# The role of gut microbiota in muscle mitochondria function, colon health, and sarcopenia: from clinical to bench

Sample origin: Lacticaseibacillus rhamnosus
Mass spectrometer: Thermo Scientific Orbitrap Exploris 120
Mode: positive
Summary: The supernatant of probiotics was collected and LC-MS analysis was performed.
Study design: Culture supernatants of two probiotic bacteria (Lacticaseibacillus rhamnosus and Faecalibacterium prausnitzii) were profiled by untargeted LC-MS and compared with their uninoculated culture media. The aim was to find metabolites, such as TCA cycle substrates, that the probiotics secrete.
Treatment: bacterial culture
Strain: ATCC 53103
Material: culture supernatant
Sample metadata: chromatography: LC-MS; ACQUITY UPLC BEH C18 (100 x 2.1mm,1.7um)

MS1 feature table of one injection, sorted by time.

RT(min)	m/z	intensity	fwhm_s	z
1.33	781.5	5.8e6	11	1
1.33	960.1	3.2e6	9	-
1.33	1047.2	3.1e6	7	-
1.33	630.1	1.0e6	5	-
1.33	990.6	8.0e5	11	-
1.35	113.0	5.2e6	4	-
1.36	201.1	2.6e6	4	-
1.36	230.1	5.0e5	15	-
1.37	86.1	3.6e6	3	-
1.37	87.0	3.4e6	3	-
1.37	169.1	2.2e6	4	-
1.37	155.1	1.8e6	5	-
1.37	179.0	8.7e5	6	-
1.37	285.0	8.4e5	5	-
1.37	703.1	6.1e5	5	-
1.38	340.0	1.6e6	5	-
1.38	336.1	9.8e5	5	-
1.38	177.0	9.5e5	5	-
1.38	342.0	8.3e5	5	-
1.38	874.5	6.1e5	5	-
1.38	961.1	5.2e5	13	-
1.39	151.1	5.2e6	9	1
1.39	713.1	3.3e6	6	-
1.39	332.1	1.1e6	3	-
1.39	621.1	8.5e5	3	-
1.39	939.6	6.4e5	5	-
1.39	924.6	5.4e5	5	-
1.40	715.1	3.0e6	5	-
1.40	711.1	2.9e6	5	-
1.40	338.0	2.0e6	5	-
1.40	717.1	1.6e6	6	-
1.40	709.1	1.4e6	6	-
1.40	886.6	1.2e6	5	-
1.40	990.1	1.1e6	5	-
1.40	1005.6	7.0e5	12	-
1.40	287.0	6.3e5	5	-
1.40	241.1	5.2e5	7	-
1.41	185.1	7.2e6	4	-
1.41	1000.6	6.8e6	5	1
1.41	916.6	5.1e6	9	1
1.41	249.1	1.3e6	5	-
1.41	961.6	1.2e6	13	1
1.41	105.1	1.1e6	7	-
1.41	122.1	1.0e6	7	-
1.41	1006.6	9.9e5	5	-
1.41	1026.7	7.5e5	5	-
1.41	962.1	5.6e5	12	-
1.41	1070.2	5.1e5	4	-
1.41	1007.1	4.9e5	4	-
1.42	958.1	1.4e6	6	-
1.42	980.1	1.3e6	9	-
1.42	1012.2	8.0e5	7	-
1.42	976.1	6.7e5	5	-
1.42	604.4	4.9e5	11	-
1.43	946.1	1.7e6	7	-
1.43	695.1	1.0e6	3	-
1.43	975.6	8.6e5	7	-
1.43	1029.1	6.0e5	4	-
1.43	846.0	5.9e5	12	-
1.43	1033.7	5.5e5	5	-
1.43	871.6	4.8e5	8	-
1.45	250.1	5.4e6	7	-
1.45	159.0	3.6e6	3	-
1.45	194.1	1.4e6	14	-
1.45	557.3	1.1e6	5	-
1.45	221.1	9.7e5	10	-
1.45	256.1	7.3e5	9	-
1.45	295.1	6.9e5	6	-
1.45	654.1	5.6e5	5	-
1.46	102.1	4.3e6	3	-
1.46	945.1	1.7e6	3	-
1.46	994.7	9.0e5	21	-
1.46	1024.2	7.3e5	11	-
1.46	845.4	6.8e5	9	-
1.46	557.8	6.6e5	5	-
1.46	579.3	6.0e5	13	-
1.46	964.1	5.7e5	13	-
1.46	588.4	5.2e5	8	-
1.47	324.1	4.1e6	5	-
1.47	412.7	1.8e6	7	-
1.47	183.1	1.1e6	7	-
1.47	204.1	8.6e5	5	-
1.47	535.3	5.6e5	9	-
1.48	404.1	6.9e6	5	1
1.48	422.3	2.5e6	8	-
1.48	688.4	1.3e6	3	-
1.48	243.1	1.2e6	5	-
1.49	207.1	1.1e6	5	-
1.49	684.8	9.4e5	15	-
1.49	627.7	9.2e5	5	-
1.49	655.1	7.2e5	5	-
1.49	401.8	6.3e5	12	-
1.49	224.1	6.0e5	3	-
1.49	608.4	5.0e5	21	-
1.50	843.0	1.8e6	21	-
1.50	371.2	1.5e6	6	-
1.50	534.3	1.4e6	8	-
1.50	73.3	7.7e5	9	-
1.50	652.1	6.8e5	7	-
1.51	272.1	4.2e6	7	-
1.51	945.1	1.7e6	7	-
1.51	979.6	1.1e6	16	-
1.51	627.4	1.1e6	14	-
1.51	974.3	1.1e6	9	1
1.51	956.5	8.9e5	3	-
1.51	231.1	6.1e5	8	-
1.52	651.4	2.1e6	11	-
1.52	967.6	2.0e6	19	-
1.52	931.6	1.7e6	24	-
1.52	651.8	1.7e6	8	-
1.52	908.6	1.5e6	5	-
1.52	718.1	1.3e6	6	-
1.52	893.1	1.2e6	11	-
1.52	960.6	1.1e6	7	-
1.52	960.1	1.1e6	11	-
1.52	980.1	1.0e6	8	-
1.52	895.6	9.8e5	7	-
1.52	945.3	7.3e5	4	-
1.52	1002.1	6.9e5	8	-
1.52	655.4	5.5e5	8	-
1.52	871.6	5.3e5	9	-
1.52	173.1	5.3e5	10	-
1.52	542.3	5.1e5	7	-
1.53	112.0	1.0e6	4	-
1.53	686.1	8.9e5	4	-
1.53	699.1	6.3e5	17	-
1.53	187.1	5.6e5	3	-
1.54	990.6	7.7e5	13	-
1.54	960.3	5.9e5	6	-
1.54	700.1	5.5e5	4	-
1.54	1006.1	5.0e5	7	-
1.56	651.1	3.4e6	11	-
1.56	650.8	3.1e6	9	-
1.56	864.6	2.4e6	19	-
1.56	719.8	1.8e6	7	-
1.56	967.1	1.7e6	32	-
1.56	988.6	1.6e6	14	-
1.56	974.7	1.5e6	10	1
1.56	974.3	1.4e6	5	1
1.56	974.0	1.3e6	11	-
1.56	932.1	1.3e6	27	-
1.56	661.8	1.2e6	20	-
1.56	1044.6	1.2e6	10	1
1.56	990.1	1.1e6	15	-
1.56	75.0	1.1e6	10	-
1.56	1005.6	9.8e5	6	-
1.56	545.3	9.2e5	9	-
1.56	1010.6	9.2e5	15	-
1.56	956.5	8.9e5	3	-
1.56	597.8	8.1e5	3	-
1.56	922.6	8.0e5	8	-
1.56	932.6	7.9e5	15	-
1.56	1016.7	7.6e5	20	-
1.56	988.0	7.4e5	15	-
1.56	541.8	7.2e5	9	-
1.56	987.6	7.1e5	15	-
1.56	889.4	6.3e5	5	-
1.56	611.7	6.2e5	7	-
1.56	983.6	5.7e5	7	-
1.56	1017.2	5.6e5	13	-
1.56	896.5	5.0e5	4	-
1.57	650.4	3.2e6	9	-
1.57	673.8	2.8e6	11	-
1.57	665.1	2.5e6	10	-
1.57	215.1	1.8e6	9	-
1.57	666.4	1.6e6	13	-
1.57	627.1	1.5e6	14	-
1.57	434.8	1.3e6	7	-
1.57	301.1	1.2e6	7	-
1.57	690.8	1.1e6	9	-
1.57	676.8	1.1e6	13	-
1.57	647.1	9.1e5	11	-
1.57	279.2	9.1e5	8	-
1.57	491.8	8.1e5	4	-
1.57	666.8	6.3e5	12	-
1.57	512.8	5.9e5	6	-
1.57	188.1	5.4e5	6	-
1.57	965.3	5.3e5	14	-
1.57	416.3	5.0e5	5	-
1.58	154.1	6.8e6	6	1
1.58	144.1	6.1e5	12	-
1.58	143.1	5.4e5	3	-
1.59	578.3	9.2e5	11	-
1.59	973.3	7.9e5	5	-
1.59	714.5	6.3e5	5	-
1.59	965.0	6.0e5	10	-
1.59	965.6	5.4e5	11	-
1.59	916.1	5.2e5	7	-
1.60	214.1	5.9e6	7	-
1.60	665.8	3.9e6	13	-
1.60	666.1	3.1e6	11	-
1.60	674.1	2.5e6	4	-
1.60	641.8	1.9e6	13	-
1.60	989.6	1.6e6	19	-
1.60	76.6	1.0e6	14	-
1.60	212.1	9.1e5	15	-
1.60	446.3	6.0e5	6	-
1.60	648.3	5.4e5	19	-
1.60	994.0	5.2e5	15	-
1.61	665.4	3.4e6	13	-
1.61	1069.2	2.9e6	9	-
1.61	675.8	2.6e6	11	-
1.61	989.0	1.8e6	12	1
1.61	989.3	1.6e6	11	1
1.61	989.1	1.5e6	16	1
1.61	481.3	8.8e5	12	-
1.61	670.1	8.8e5	7	-
1.61	954.6	8.4e5	20	-
1.61	196.1	7.2e5	6	-
1.61	754.4	6.6e5	7	-
1.61	980.3	4.9e5	5	-
1.61	146.1	4.9e5	4	-
1.61	956.0	4.9e5	5	-
1.61	782.5	4.9e5	9	-
1.62	1025.2	6.8e6	21	1
1.62	511.8	6.7e6	11	-
1.62	1024.7	6.6e6	21	1
1.62	114.1	5.5e6	4	-
1.62	886.6	2.7e6	22	-
1.62	230.1	2.2e6	9	-
1.62	842.5	2.0e6	40	-
1.62	865.0	2.0e6	23	-
1.62	642.1	1.6e6	13	-
1.62	1018.3	1.4e6	3	1
1.62	1002.1	1.0e6	5	-
1.62	642.4	9.9e5	6	-
1.62	918.1	6.1e5	9	-
1.62	662.4	5.6e5	3	-
1.62	669.8	5.4e5	13	-
1.62	1088.6	5.2e5	11	-
1.62	1027.6	5.2e5	7	-
1.63	75.1	2.6e6	3	-
1.63	156.1	2.3e6	5	-
1.63	111.1	2.0e6	25	-
1.63	865.6	1.9e6	19	-
1.63	632.4	8.8e5	12	-
1.63	1017.3	8.7e5	12	-
1.63	567.4	8.3e5	8	-
1.63	617.7	8.3e5	10	-
1.63	633.1	7.0e5	13	-
1.63	975.0	6.8e5	15	-
1.64	158.1	3.1e6	5	-
1.64	311.1	1.4e6	5	-
1.64	954.1	1.2e6	11	-
1.64	980.3	7.0e5	4	-
1.64	684.4	6.7e5	11	-
1.64	622.3	6.0e5	5	-
1.66	1003.2	4.1e6	7	1
1.66	680.8	3.1e6	12	-
1.66	162.1	1.7e6	11	-
1.66	657.1	1.3e6	9	-
1.66	271.2	9.3e5	6	-
1.66	174.1	7.3e5	5	-
1.66	456.8	6.4e5	5	-
1.66	661.4	5.9e5	3	-
1.66	973.3	5.1e5	9	-
1.67	680.4	4.3e6	14	1
1.67	912.5	3.8e6	9	1
1.67	680.1	3.7e6	11	1
1.67	656.4	2.2e6	17	-
1.67	656.8	1.9e6	10	-
1.67	703.1	1.8e6	5	-
1.67	1018.0	1.6e6	13	-
1.67	1048.1	1.6e6	23	-
1.67	1010.6	1.4e6	7	1
1.67	1011.1	1.3e6	9	-
1.67	651.1	1.1e6	4	-
1.67	632.7	9.9e5	13	-
1.67	691.4	9.5e5	14	-
1.67	1017.7	9.0e5	16	-
1.67	1055.7	8.7e5	21	-
1.67	939.6	8.1e5	20	-
1.67	330.2	7.4e5	7	-
1.67	985.7	7.2e5	9	-
1.67	313.1	7.0e5	11	-
1.67	647.8	6.3e5	13	-
1.67	1002.3	6.1e5	9	-
1.67	804.6	5.8e5	9	-
1.67	1039.7	5.8e5	9	-
1.67	933.5	5.5e5	3	-
1.67	713.5	5.4e5	11	-
1.67	1055.2	5.0e5	13	-
1.67	1008.4	5.0e5	11	-
1.67	995.7	4.8e5	13	-
1.68	734.5	1.1e6	6	-
1.68	626.4	8.2e5	22	-
1.68	612.1	6.6e5	11	-
1.68	728.5	4.8e5	13	-
1.69	151.1	1.1e6	5	-
1.69	438.3	1.0e6	11	-
1.69	976.1	8.4e5	21	-
1.69	698.5	6.8e5	13	-
1.69	713.8	6.0e5	17	-
1.70	1046.7	6.3e6	9	1
1.70	1047.2	5.8e6	8	1
1.70	257.1	5.1e6	5	-
1.70	242.1	4.9e6	9	-
1.70	344.3	2.8e6	8	1
1.70	908.6	2.7e6	17	1
1.70	1091.2	2.6e6	16	-
1.70	1018.7	2.0e6	11	-
1.70	1018.3	2.0e6	7	-
1.70	688.4	2.0e6	3	-
1.70	956.6	1.7e6	9	-
1.70	224.1	1.6e6	7	-
1.70	954.1	1.2e6	4	-
1.70	975.6	1.0e6	19	1
1.70	626.7	6.9e5	25	-
1.70	994.3	6.8e5	8	1
1.70	979.3	6.7e5	9	-
1.70	657.4	5.8e5	4	-
1.70	858.5	5.3e5	6	-
1.70	1049.7	5.3e5	9	-
1.70	1060.7	5.1e5	13	-
1.70	693.4	5.0e5	13	-
1.71	1068.7	3.4e6	8	1
1.71	679.8	3.1e6	16	-
1.71	953.6	1.3e6	27	-
1.71	671.8	1.2e6	11	-
1.71	78.2	1.0e6	15	-
1.71	739.1	9.9e5	7	-
1.71	747.5	9.1e5	9	-
1.71	622.4	9.0e5	5	-
1.71	105.1	6.5e5	3	-
1.71	1061.7	6.3e5	10	-
1.71	673.8	6.2e5	3	-
1.71	1032.3	6.2e5	15	1
1.71	491.2	5.1e5	3	-
1.72	488.3	4.8e6	11	-
1.72	533.8	4.0e6	8	-
1.72	1069.2	3.5e6	10	1
1.72	695.1	3.4e6	15	1
1.72	694.8	3.1e6	9	1
1.72	887.1	2.5e6	20	-
1.72	909.1	2.3e6	20	-
1.72	930.6	2.2e6	21	-
1.72	671.4	1.9e6	15	-
1.72	1032.7	1.9e6	5	1
1.72	931.1	1.8e6	20	-
1.72	1033.0	1.8e6	9	1
1.72	1019.0	1.6e6	9	-
1.72	732.5	1.4e6	11	-
1.72	503.3	1.2e6	7	-
1.72	710.5	1.1e6	19	-
1.72	1008.7	9.1e5	7	1
1.72	1032.0	8.7e5	9	1
1.72	1024.0	8.5e5	7	-
1.72	79.9	8.4e5	16	-
1.72	675.8	7.9e5	5	-
1.72	1023.7	7.9e5	8	-
1.72	1009.0	7.9e5	7	1
1.72	754.4	7.9e5	11	-
1.72	1009.3	7.6e5	12	-
1.72	995.0	7.6e5	14	-
1.72	998.1	7.4e5	9	-
1.72	998.6	7.2e5	19	-
1.72	944.6	7.0e5	4	-
1.72	1008.0	6.7e5	10	-
1.72	1031.7	6.7e5	16	-
1.72	240.1	6.6e5	4	-
1.72	611.7	6.1e5	12	1
1.72	182.1	6.0e5	10	-
1.72	779.3	5.9e5	9	-
1.72	710.8	5.8e5	8	-
1.72	779.6	5.7e5	9	-
1.72	706.4	5.4e5	3	-
1.72	790.1	5.4e5	9	-
1.72	727.8	5.2e5	9	-
1.72	993.0	5.1e5	8	-
1.72	1023.3	4.9e5	8	-
1.73	694.4	2.8e6	9	-
1.73	695.5	2.6e6	17	-
1.73	671.1	1.8e6	29	-
1.73	1033.4	1.3e6	6	-
1.73	747.1	7.5e5	10	-
1.73	749.5	6.9e5	9	-
1.73	1017.0	6.2e5	19	-
1.73	190.0	5.0e5	4	-
1.74	164.1	1.9e6	7	-
1.74	957.6	8.8e5	10	-
1.74	460.8	8.8e5	7	-
1.74	763.8	6.8e5	9	-
1.74	297.2	6.5e5	4	-
1.74	699.5	6.4e5	15	-
1.74	1135.7	6.1e5	5	-
1.74	343.1	5.5e5	6	-
1.75	187.1	3.1e6	5	-
1.75	258.1	2.7e6	11	-
1.75	1047.2	2.3e6	5	1
1.75	460.3	1.6e6	11	-
1.75	647.4	9.0e5	19	-
1.75	238.1	5.8e5	5	-
1.77	292.1	7.1e6	5	1
1.77	209.1	5.8e6	5	1
1.77	213.1	4.4e6	5	-
1.77	709.8	2.3e6	16	-
1.77	215.1	2.0e6	5	1
1.77	275.1	1.4e6	7	-
1.77	142.0	1.2e6	4	-
1.77	314.1	1.2e6	5	-
